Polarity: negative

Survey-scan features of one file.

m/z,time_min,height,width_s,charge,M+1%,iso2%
123.962,7.14,8.1e0,9,-,-,-
190.883,7.18,2.9e1,30,-,-,-
248.932,7.18,2.8e1,7,-,-,-
401.791,7.18,2.7e1,31,-,-,-
219.822,7.18,1.7e1,13,-,-,-
240.861,7.19,3.4e1,10,-,-,-
270.857,7.19,3.2e1,44,-,-,-
395.095,7.19,2.7e1,9,-,-,-
361.709,7.19,2.4e1,13,-,-,-
497.009,7.19,1.6e1,9,-,-,-
214.824,7.19,1.4e1,20,-,-,-
316.855,7.19,1.2e1,9,-,-,-
437.649,7.19,9.9e0,9,-,-,-
140.894,7.21,3.1e1,117,-,-,-
300.784,7.21,3.0e1,8,-,-,-
246.851,7.21,2.7e1,18,-,-,-
204.880,7.21,1.7e1,21,-,-,-
176.884,7.21,1.6e1,8,-,-,-
186.881,7.21,1.3e1,12,-,-,-
336.773,7.21,1.1e1,10,-,-,-
364.710,7.23,2.6e1,6,-,-,-
309.771,7.23,2.1e1,29,-,-,-
234.867,7.23,1.8e1,11,-,-,-
346.822,7.23,1.2e1,9,-,-,-
394.811,7.23,1.1e1,9,-,-,-
291.171,7.24,2.5e1,19,-,-,-
531.699,7.24,2.4e1,13,-,-,-
527.686,7.24,1.8e1,9,-,-,-
640.608,7.24,1.7e1,11,-,-,-
633.543,7.24,1.1e1,8,-,-,-
301.775,7.26,2.9e1,15,-,-,-
296.788,7.26,2.4e1,10,-,-,-
521.245,7.26,2.0e1,10,-,-,-
166.882,7.26,1.9e1,26,-,-,-
645.602,7.26,1.4e1,10,-,-,-
459.741,7.26,1.2e1,10,-,-,-
158.931,7.26,9.8e0,10,-,-,-
256.827,7.28,1.9e1,10,-,-,-
260.810,7.28,1.6e1,8,-,-,-
578.970,7.28,1.5e1,10,-,-,-
581.005,7.30,3.1e1,10,-,-,-
566.277,7.30,2.6e1,6,-,-,-
583.000,7.30,1.8e1,4,-,-,-
218.819,7.31,2.5e1,18,-,-,-
259.815,7.31,1.9e1,11,-,-,-
188.882,7.31,1.8e1,11,-,-,-
246.927,7.31,1.7e1,9,-,-,-
217.815,7.31,1.6e1,8,-,-,-
556.629,7.31,1.4e1,8,-,-,-
239.862,7.31,1.2e1,6,-,-,-
117.927,7.31,7.1e0,6,-,-,-
242.166,7.33,3.0e1,10,-,-,-
450.652,7.33,1.6e1,6,-,-,-
192.882,7.33,1.5e1,11,-,-,-
246.933,7.35,2.1e1,8,-,-,-
538.691,7.35,1.5e1,5,-,-,-
163.884,7.36,2.3e1,7,-,-,-
363.704,7.36,1.9e1,11,-,-,-
214.821,7.36,1.8e1,9,-,-,-
102.962,7.36,1.5e1,7,-,-,-
395.088,7.38,2.9e1,16,-,-,-
344.841,7.38,2.8e1,7,-,-,-
115.918,7.38,2.0e1,26,-,-,-
437.668,7.38,1.5e1,10,-,-,-
503.047,7.38,1.1e1,11,-,-,-
104.925,7.38,9.1e0,8,-,-,-
479.070,7.40,2.4e1,13,-,-,-
442.680,7.40,2.3e1,8,-,-,-
237.868,7.40,1.7e1,7,-,-,-
174.859,7.40,1.6e1,10,-,-,-
490.658,7.40,1.4e1,10,-,-,-
247.928,7.40,1.0e1,11,-,-,-
218.820,7.41,2.0e1,9,-,-,-
246.846,7.43,3.0e1,7,-,-,-
436.674,7.43,1.0e1,11,-,-,-
217.874,7.43,7.1e0,7,-,-,-
102.932,7.45,2.5e1,15,-,-,-
146.924,7.45,2.0e1,8,-,-,-
187.878,7.45,1.6e1,6,-,-,-
408.712,7.45,1.3e1,8,-,-,-
364.715,7.47,2.5e1,7,-,-,-
222.821,7.47,1.6e1,4,-,-,-
321.738,7.47,1.2e1,12,-,-,-
238.860,7.48,3.1e1,9,-,-,-
242.858,7.48,3.0e1,6,-,-,-
174.889,7.48,2.1e1,20,-,-,-
246.927,7.48,1.9e1,8,-,-,-
324.738,7.48,1.1e1,12,-,-,-
621.141,7.48,8.1e0,9,-,-,-
143.893,7.50,3.8e1,56,-,-,-
458.134,7.50,2.9e1,7,-,-,-
219.817,7.50,1.4e1,5,-,-,-
646.579,7.50,8.9e0,12,-,-,-
220.820,7.52,2.4e1,15,-,-,-
316.758,7.52,2.0e1,10,-,-,-
257.820,7.52,1.5e1,13,-,-,-
192.880,7.52,1.5e1,13,-,-,-
429.784,7.53,3.2e1,26,-,-,-
166.886,7.53,2.2e1,27,-,-,-
248.928,7.53,2.2e1,15,-,-,-
